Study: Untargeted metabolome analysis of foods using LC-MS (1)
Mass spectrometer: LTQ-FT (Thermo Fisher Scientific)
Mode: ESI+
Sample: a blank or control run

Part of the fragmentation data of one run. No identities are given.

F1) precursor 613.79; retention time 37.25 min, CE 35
strong (>30%): 412.10 499.92 533.05 556.48 595.86 601.94
medium (5-30%): 596.47

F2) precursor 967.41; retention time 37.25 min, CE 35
strong (>30%): 736.82 920.54

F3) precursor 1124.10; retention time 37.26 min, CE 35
strong (>30%): 781.93
medium (5-30%): 694.87 879.29

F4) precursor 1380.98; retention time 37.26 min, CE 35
strong (>30%): 486.27 767.77

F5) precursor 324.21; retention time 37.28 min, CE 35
strong (>30%): 268.15

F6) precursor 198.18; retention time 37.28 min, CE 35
strong (>30%): 80.91 82.82 110.82 114.14 121.02 156.92
medium (5-30%): 85.03 86.06 95.03 96.81 100.00 102.05 107.15 124.74 134.97 163.21 167.01 180.23

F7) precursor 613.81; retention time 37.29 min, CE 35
strong (>30%): 600.27
medium (5-30%): 282.61

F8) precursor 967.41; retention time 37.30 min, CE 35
strong (>30%): 776.00 813.58

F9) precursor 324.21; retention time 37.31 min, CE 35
strong (>30%): 268.14
weak (<5%): 212.06

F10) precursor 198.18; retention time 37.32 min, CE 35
strong (>30%): 80.94 82.85 97.03 110.91 125.02 127.97 156.92
medium (5-30%): 68.87 84.83 92.79 96.00 106.90 114.09 120.88 135.08 142.05 156.07 180.29

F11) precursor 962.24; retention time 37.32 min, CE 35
strong (>30%): 657.43 918.85
medium (5-30%): 617.68

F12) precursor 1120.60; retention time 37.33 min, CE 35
strong (>30%): 312.98

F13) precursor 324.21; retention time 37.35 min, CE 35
strong (>30%): 268.17

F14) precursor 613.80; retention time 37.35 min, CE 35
strong (>30%): 397.30 417.34 477.33 498.34 536.70 567.34 569.99 595.83
medium (5-30%): 349.30 401.34 455.15 530.83 561.08 569.30 571.11 573.49 585.96 594.66

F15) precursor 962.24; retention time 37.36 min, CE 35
strong (>30%): 467.93 875.20 944.87
medium (5-30%): 457.90

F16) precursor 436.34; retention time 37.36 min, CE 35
strong (>30%): 391.12
medium (5-30%): 350.91 390.50 417.90 419.02
weak (<5%): 214.32 260.86 280.31

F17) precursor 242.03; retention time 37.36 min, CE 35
strong (>30%): 200.95
medium (5-30%): 109.13 199.99 224.00

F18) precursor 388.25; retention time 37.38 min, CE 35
strong (>30%): 371.27

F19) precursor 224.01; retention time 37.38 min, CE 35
strong (>30%): 183.05 206.90
medium (5-30%): 221.85
weak (<5%): 179.89 205.94 208.10 212.27

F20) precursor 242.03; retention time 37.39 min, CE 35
strong (>30%): 200.98
medium (5-30%): 109.02 174.04 196.09 197.29 214.35 224.16

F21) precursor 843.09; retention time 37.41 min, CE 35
strong (>30%): 760.57

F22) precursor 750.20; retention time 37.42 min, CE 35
strong (>30%): 722.75 749.92

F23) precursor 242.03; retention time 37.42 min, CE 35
strong (>30%): 200.83
medium (5-30%): 210.14 223.20 224.15
weak (<5%): 241.96

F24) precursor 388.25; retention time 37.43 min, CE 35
strong (>30%): 371.23

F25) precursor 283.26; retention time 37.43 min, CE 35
strong (>30%): 265.26
medium (5-30%): 88.95 94.99 132.84 177.12 213.12 242.04 247.22
weak (<5%): 121.09 148.97 151.15 157.04 163.11 176.48 190.89 225.31 237.26 241.37

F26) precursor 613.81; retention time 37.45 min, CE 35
strong (>30%): 380.08 506.22 522.05 569.96 572.05 574.86 576.72 582.53 596.60
medium (5-30%): 394.51 595.95

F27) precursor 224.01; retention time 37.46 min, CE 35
strong (>30%): 183.02 207.05
medium (5-30%): 178.00 182.34 192.99 196.14 200.64 204.26 208.24
weak (<5%): 180.76 205.81 209.99

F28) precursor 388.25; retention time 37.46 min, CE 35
strong (>30%): 370.68 371.36
medium (5-30%): 346.72 362.25
weak (<5%): 102.00 111.16 330.24

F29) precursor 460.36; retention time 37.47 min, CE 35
strong (>30%): 367.04 415.32 443.06

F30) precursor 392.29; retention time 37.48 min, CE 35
strong (>30%): 148.99 150.00 279.17 280.01
medium (5-30%): 167.18 167.79 250.95 257.86 260.47 261.81 320.87 329.14 332.96 348.14 348.98 353.89 371.17 375.21

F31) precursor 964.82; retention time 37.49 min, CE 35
strong (>30%): 947.85

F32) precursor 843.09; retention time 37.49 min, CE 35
strong (>30%): 760.60 822.53

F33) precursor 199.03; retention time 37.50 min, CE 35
strong (>30%): 139.01 157.96 180.85
medium (5-30%): 81.03 82.08 83.07 94.96 95.91 96.98 98.02 109.13 111.09 115.17 123.11 125.05 126.14 128.12 138.25

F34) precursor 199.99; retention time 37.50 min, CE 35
strong (>30%): 158.87
medium (5-30%): 111.05 182.86
weak (<5%): 121.08

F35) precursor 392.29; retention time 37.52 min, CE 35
strong (>30%): 149.04 149.94 166.92 279.55 280.19
medium (5-30%): 167.98 260.75 261.85 329.28 357.10 371.21 375.21

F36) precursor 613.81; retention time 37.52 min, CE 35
strong (>30%): 337.00 517.08 550.92 567.84 575.99 597.65
medium (5-30%): 406.97 455.36 478.89 575.13

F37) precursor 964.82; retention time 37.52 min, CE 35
strong (>30%): 624.43 927.87

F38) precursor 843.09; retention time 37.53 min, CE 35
strong (>30%): 789.96 807.16 824.90

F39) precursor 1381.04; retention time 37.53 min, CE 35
strong (>30%): 974.37

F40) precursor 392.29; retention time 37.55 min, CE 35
strong (>30%): 149.08 150.04 166.84 168.00 278.89 279.84
medium (5-30%): 260.80 320.36 328.47 345.84 347.18 374.10 375.20
weak (<5%): 246.35 261.89 290.32 293.08

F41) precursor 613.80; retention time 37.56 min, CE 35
strong (>30%): 417.72 518.13 537.20 577.94 595.06 601.93
medium (5-30%): 391.17 511.21 554.92

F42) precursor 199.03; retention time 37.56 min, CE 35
strong (>30%): 97.02 110.43 111.13 157.84 180.93
medium (5-30%): 80.96 81.69 83.08 84.90 95.04 106.80 114.02 121.03 121.87 124.89 128.25 162.80 180.02

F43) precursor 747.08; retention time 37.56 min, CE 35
strong (>30%): 727.05 729.25

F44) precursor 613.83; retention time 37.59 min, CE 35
strong (>30%): 265.03 595.36 596.26
medium (5-30%): 538.78

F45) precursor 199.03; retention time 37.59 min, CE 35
strong (>30%): 157.88 181.09
medium (5-30%): 69.04 71.99 79.08 80.90 83.02 93.10 95.19 97.00 99.98 107.10 110.89 113.99 121.09 125.35 152.91 162.90

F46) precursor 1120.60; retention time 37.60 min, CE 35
strong (>30%): 890.28 1001.94

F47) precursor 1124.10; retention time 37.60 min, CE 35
strong (>30%): 993.47 1005.94 1124.22

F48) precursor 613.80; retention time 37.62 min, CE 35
strong (>30%): 591.47 602.45
medium (5-30%): 198.94 318.98 408.55 473.27 571.54 595.79

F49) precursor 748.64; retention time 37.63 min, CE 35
strong (>30%): 388.45 730.03
medium (5-30%): 694.74 702.30

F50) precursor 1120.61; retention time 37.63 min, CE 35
strong (>30%): 481.01 950.04 990.21

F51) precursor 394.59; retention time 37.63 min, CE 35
strong (>30%): 194.91 349.22 366.52 376.40
medium (5-30%): 149.15 151.08 218.34 224.34 261.22 269.26 274.10 331.30 351.08 377.27

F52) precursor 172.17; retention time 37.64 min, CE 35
strong (>30%): 130.93 153.95
medium (5-30%): 110.00 130.12 150.48 151.32 155.01 158.80 160.81
weak (<5%): 113.08

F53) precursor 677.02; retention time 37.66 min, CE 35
strong (>30%): 628.87 630.29 631.45 639.17 670.47
medium (5-30%): 649.92 658.08

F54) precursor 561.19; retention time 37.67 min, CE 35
strong (>30%): 413.57 484.97 524.68 543.20 552.18
medium (5-30%): 499.79

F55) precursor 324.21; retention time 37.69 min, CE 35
strong (>30%): 268.23

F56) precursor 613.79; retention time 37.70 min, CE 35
strong (>30%): 174.84 589.96
medium (5-30%): 327.37 605.15

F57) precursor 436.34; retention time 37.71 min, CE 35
strong (>30%): 391.14

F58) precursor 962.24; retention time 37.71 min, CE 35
strong (>30%): 917.08

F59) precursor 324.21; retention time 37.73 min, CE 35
strong (>30%): 268.13
weak (<5%): 212.10

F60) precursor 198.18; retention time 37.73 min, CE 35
strong (>30%): 80.87 83.04 92.94 94.96 97.00 107.07 113.98 121.00 128.16 156.35 157.09 180.09
medium (5-30%): 68.89 100.02 109.16 110.13 125.10 135.13

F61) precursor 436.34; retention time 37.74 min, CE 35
strong (>30%): 391.07
medium (5-30%): 260.45 308.48 350.49 409.07 409.96 419.24

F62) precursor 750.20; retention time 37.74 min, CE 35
strong (>30%): 683.08 718.70 731.76
medium (5-30%): 703.54 714.26

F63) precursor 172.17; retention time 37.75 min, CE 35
strong (>30%): 130.92
medium (5-30%): 143.08 162.49

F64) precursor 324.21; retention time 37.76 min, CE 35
strong (>30%): 268.24

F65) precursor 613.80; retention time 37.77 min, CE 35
strong (>30%): 397.14 415.52 478.72 524.27 543.86 567.09 572.84 578.11 585.09
medium (5-30%): 235.34 379.14 541.17

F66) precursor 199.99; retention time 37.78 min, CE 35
strong (>30%): 158.96
medium (5-30%): 81.06 97.92 176.71 181.28
weak (<5%): 83.83 101.80

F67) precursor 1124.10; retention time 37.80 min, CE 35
strong (>30%): 839.85 879.09 1123.96
medium (5-30%): 890.23

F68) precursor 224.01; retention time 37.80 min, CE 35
strong (>30%): 182.97 207.03
weak (<5%): 97.99 145.72 158.80 165.00 175.11 205.93 214.97

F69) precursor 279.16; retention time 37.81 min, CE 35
strong (>30%): 204.82
medium (5-30%): 147.08 148.96 166.99
weak (<5%): 234.87 237.68

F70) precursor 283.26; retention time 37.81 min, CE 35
strong (>30%): 265.27
medium (5-30%): 95.06 133.01 135.01 165.15 177.07 229.09 237.34 247.21
weak (<5%): 150.83 154.95 167.07 213.20 219.16 224.98 241.18 242.05 252.44

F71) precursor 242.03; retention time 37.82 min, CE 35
strong (>30%): 200.87
medium (5-30%): 206.30 209.87 214.09 218.53 224.12 225.03
weak (<5%): 140.00 185.31 196.18 198.95 205.09

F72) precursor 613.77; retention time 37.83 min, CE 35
strong (>30%): 452.59 476.33 568.88 594.74 613.68
medium (5-30%): 337.96

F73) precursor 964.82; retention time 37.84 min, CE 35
strong (>30%): 757.25 834.73

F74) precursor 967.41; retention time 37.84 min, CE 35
strong (>30%): 918.45 931.01
